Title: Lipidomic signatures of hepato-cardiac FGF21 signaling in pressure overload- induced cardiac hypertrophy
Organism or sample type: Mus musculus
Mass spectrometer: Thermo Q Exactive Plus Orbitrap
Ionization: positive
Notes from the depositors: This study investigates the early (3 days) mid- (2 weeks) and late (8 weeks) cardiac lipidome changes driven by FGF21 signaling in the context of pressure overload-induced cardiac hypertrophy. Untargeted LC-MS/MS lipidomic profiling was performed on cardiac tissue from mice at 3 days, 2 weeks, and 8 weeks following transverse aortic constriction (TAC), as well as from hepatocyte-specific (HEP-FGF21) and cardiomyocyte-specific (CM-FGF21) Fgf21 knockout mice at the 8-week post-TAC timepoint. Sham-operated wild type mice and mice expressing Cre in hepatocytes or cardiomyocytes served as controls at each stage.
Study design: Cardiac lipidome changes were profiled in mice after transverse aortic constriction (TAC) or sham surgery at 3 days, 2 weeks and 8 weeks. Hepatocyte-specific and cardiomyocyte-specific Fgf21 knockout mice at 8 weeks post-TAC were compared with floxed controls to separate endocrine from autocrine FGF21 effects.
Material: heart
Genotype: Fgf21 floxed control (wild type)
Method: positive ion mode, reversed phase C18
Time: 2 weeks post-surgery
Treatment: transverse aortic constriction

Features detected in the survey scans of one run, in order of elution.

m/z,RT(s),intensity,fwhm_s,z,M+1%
847.653,710,1.3e5,32,1,51
809.115,710,8.9e4,13,-,-
602.586,710,8.5e4,17,-,-
790.573,711,1.8e6,11,1,60
767.579,711,1.0e5,20,-,-
550.627,712,5.5e5,13,-,-
734.605,712,4.0e5,21,1,43
432.280,712,1.2e5,182,-,-
812.555,712,9.8e4,16,1,62
802.570,712,8.7e4,26,-,-
827.575,713,2.5e5,37,-,-
195.122,713,1.3e5,7,-,-
816.590,714,7.6e4,12,-,-
811.096,715,2.4e5,14,-,-
548.540,716,9.9e5,11,1,37
752.177,716,1.2e5,28,3,85
879.588,716,8.5e4,46,-,-
668.675,716,7.5e4,10,-,-
566.550,717,1.7e6,11,1,38
818.565,717,2.5e5,13,1,57
653.655,717,1.4e5,10,1,50
770.570,718,6.4e5,14,1,50
588.532,718,1.8e5,10,1,38
921.724,718,1.4e5,37,1,62
686.571,719,5.0e5,15,1,48
195.122,719,1.6e5,4,-,-
667.670,719,1.1e5,11,-,-
820.651,719,7.9e4,28,-,-
610.588,720,7.6e4,9,-,-
624.603,720,7.4e4,9,-,-
846.599,721,2.2e5,14,1,62
842.566,722,3.7e5,11,1,48
195.122,722,1.6e5,3,-,-
751.843,722,1.0e5,26,-,-
782.625,723,7.3e4,29,-,-
172.152,723,7.3e4,167,-,-
844.604,724,7.6e4,35,-,-
878.585,725,1.6e5,27,-,-
868.556,725,8.3e4,22,1,69
841.641,726,1.1e5,15,-,-
895.576,727,2.0e5,30,1,45
610.541,727,1.7e6,11,1,40
313.273,727,2.1e5,14,-,-
861.617,727,1.5e5,15,-,-
575.503,727,1.2e5,12,-,-
615.496,728,7.5e5,9,1,41
631.470,729,1.9e5,9,1,43
638.572,729,1.7e5,13,1,39
195.122,729,1.6e5,7,-,-
860.613,730,2.5e5,18,-,-
896.684,730,1.1e5,19,-,-
864.647,734,1.1e6,25,1,56
730.575,735,1.9e6,14,1,45
873.688,735,2.0e5,17,1,37
798.637,735,1.5e5,36,-,-
760.622,735,8.5e4,41,-,-
886.629,735,8.4e4,23,1,54
742.536,736,2.9e5,13,1,41
764.522,736,8.0e4,25,-,-
804.590,737,3.1e5,14,1,51
823.606,737,1.2e5,19,-,-
921.592,737,8.3e4,41,1,60
836.613,738,1.3e6,26,1,47
872.685,738,3.7e5,17,-,-
195.123,738,1.5e5,23,-,-
852.587,738,1.2e5,18,-,-
799.640,740,7.8e4,37,-,-
778.575,743,1.9e6,15,1,49
800.556,744,2.6e5,15,1,52
339.289,746,1.6e5,13,-,-
720.650,746,1.2e5,12,-,-
664.587,746,3.4e5,11,1,42
460.269,746,1.6e5,79,-,-
337.273,746,1.5e5,12,-,-
641.512,747,1.8e6,10,1,43
657.485,747,4.1e5,11,1,43
792.591,747,1.6e5,19,1,55
601.519,747,1.3e5,12,1,45
619.529,747,1.1e5,11,1,40
738.624,747,1.1e5,12,1,46
876.647,747,7.5e4,21,-,-
678.603,748,1.8e5,12,1,50
693.687,749,4.0e5,11,1,52
778.616,749,3.4e5,8,1,52
795.635,749,2.8e5,18,1,53
651.640,749,1.8e5,10,-,-
665.655,749,8.1e4,10,-,-
614.548,750,1.2e6,9,1,40
650.619,750,8.4e5,11,1,41
636.604,750,6.1e5,10,1,44
679.671,750,5.4e5,10,1,42
756.635,750,4.4e5,10,1,46
630.522,750,1.1e5,11,1,39
1233.071,750,8.1e4,6,1,80
618.582,751,8.3e4,13,-,-
754.575,752,6.2e5,17,1,45
808.586,754,6.1e5,14,1,52
783.636,754,1.4e5,18,1,51
761.654,755,1.3e6,17,1,45
306.191,756,8.3e4,58,-,-
